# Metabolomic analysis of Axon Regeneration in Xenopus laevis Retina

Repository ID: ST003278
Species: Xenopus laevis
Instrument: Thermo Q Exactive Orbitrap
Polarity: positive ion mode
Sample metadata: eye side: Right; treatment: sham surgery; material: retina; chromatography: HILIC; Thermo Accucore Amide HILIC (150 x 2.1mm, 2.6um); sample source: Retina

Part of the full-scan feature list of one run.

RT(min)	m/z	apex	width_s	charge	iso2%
2.11	119.085	1.1e5	9	-	-
2.11	334.158	1.1e5	12	-	-
2.12	75.100	8.5e5	21	-	-
2.12	69.045	8.2e5	7	-	-
2.12	536.611	2.2e5	10	-	-
2.14	101.071	2.2e5	6	-	-
2.16	432.237	4.1e5	10	-	-
2.16	136.050	3.5e5	6	-	-
2.16	207.112	1.2e5	8	-	-
2.18	100.087	4.6e5	6	-	-
2.18	100.040	2.3e5	7	-	-
2.23	106.086	2.8e5	53	-	-
2.26	100.087	7.2e5	9	-	-
2.26	69.045	7.0e5	8	-	-
2.26	483.164	1.8e5	9	-	-
2.26	149.082	1.7e5	77	-	-
2.26	107.060	1.1e5	71	-	-
2.28	327.133	5.7e5	9	-	-
2.28	305.156	2.7e5	8	-	-
2.28	365.156	1.5e5	5	-	-
2.28	91.054	1.3e5	5	-	-
2.28	482.403	1.1e5	8	-	-
2.31	359.221	1.1e5	10	-	-
2.35	336.236	4.4e5	21	-	-
2.35	83.056	2.4e5	9	-	-
2.35	369.427	2.0e5	20	-	-
2.35	342.263	1.8e5	4	-	-
2.35	362.246	1.5e5	9	-	-
2.35	91.054	1.4e5	6	-	-
2.35	336.242	1.3e5	4	-	-
2.40	838.526	1.4e5	4	-	-
2.45	83.053	1.7e5	9	-	-
2.45	83.069	1.6e5	5	-	-
2.51	349.182	1.2e5	8	-	-
2.52	133.076	1.3e6	30	-	-
2.52	272.257	1.2e6	18	-	-
2.52	270.315	9.9e5	19	-	-
2.52	69.045	7.5e5	18	-	-
2.52	346.309	7.0e5	25	1	-
2.52	368.424	6.6e5	29	-	-
2.52	340.393	6.1e5	25	1	-
2.52	348.325	5.3e5	25	-	-
2.52	354.408	4.3e5	28	1	-
2.52	239.148	3.1e5	17	-	-
2.52	300.289	2.7e5	21	-	-
2.52	217.104	2.7e5	6	-	-
2.52	111.055	2.5e5	30	-	-
2.52	261.130	2.4e5	5	-	-
2.52	353.184	2.3e5	27	-	-
2.52	414.335	2.3e5	14	1	-
2.52	330.199	1.9e5	17	-	-
2.52	159.112	1.9e5	43	-	-
2.52	167.092	1.8e5	9	-	-
2.52	374.261	1.6e5	20	-	-
2.52	203.175	1.5e5	9	-	-
2.52	337.145	1.4e5	9	-	-
2.52	296.294	1.4e5	5	-	-
2.52	301.204	1.4e5	34	-	-
2.52	284.319	1.4e5	7	-	-
2.52	336.310	1.3e5	44	-	-
2.52	389.256	1.3e5	29	-	-
2.52	376.356	1.3e5	27	-	-
2.52	387.086	1.1e5	14	-	-
2.52	215.125	1.1e5	6	-	-
2.52	368.351	1.1e5	17	-	-
2.52	313.365	1.1e5	25	-	-
2.52	339.252	1.1e5	37	-	-
2.56	136.050	4.9e5	110	-	-
2.59	82.042	1.3e5	125	-	-
2.65	282.315	9.2e5	5	1	-
2.65	388.253	9.1e5	27	-	-
2.65	839.539	8.9e5	21	1	-
2.65	88.112	7.7e5	4	-	-
2.65	288.289	6.5e5	24	1	-
2.65	79.990	5.1e5	6	-	-
2.65	312.361	5.0e5	20	-	-
2.65	864.551	4.1e5	23	1	-
2.65	220.205	3.9e5	18	-	-
2.65	175.001	3.9e5	19	-	-
2.65	320.294	3.8e5	25	1	-
2.65	218.190	3.6e5	21	-	-
2.65	296.294	3.2e5	4	-	-
2.65	372.242	3.2e5	18	-	-
2.65	353.144	2.8e5	5	-	-
2.65	200.054	2.5e5	20	-	-
2.65	263.088	2.4e5	9	-	-
2.65	367.283	2.4e5	21	-	-
2.65	206.190	2.2e5	18	-	-
2.65	252.143	2.1e5	44	-	-
2.65	273.261	2.1e5	21	-	-
2.65	254.189	2.1e5	16	-	-
2.65	119.118	1.8e5	7	-	-
2.65	167.154	1.7e5	9	-	-
2.65	621.438	1.6e5	15	-	-
2.65	378.241	1.5e5	13	-	-
2.65	608.383	1.4e5	18	-	-
2.65	388.240	1.4e5	28	-	-
2.65	330.314	1.4e5	16	-	-
2.65	342.336	1.4e5	6	-	-
2.65	774.541	1.3e5	22	-	-
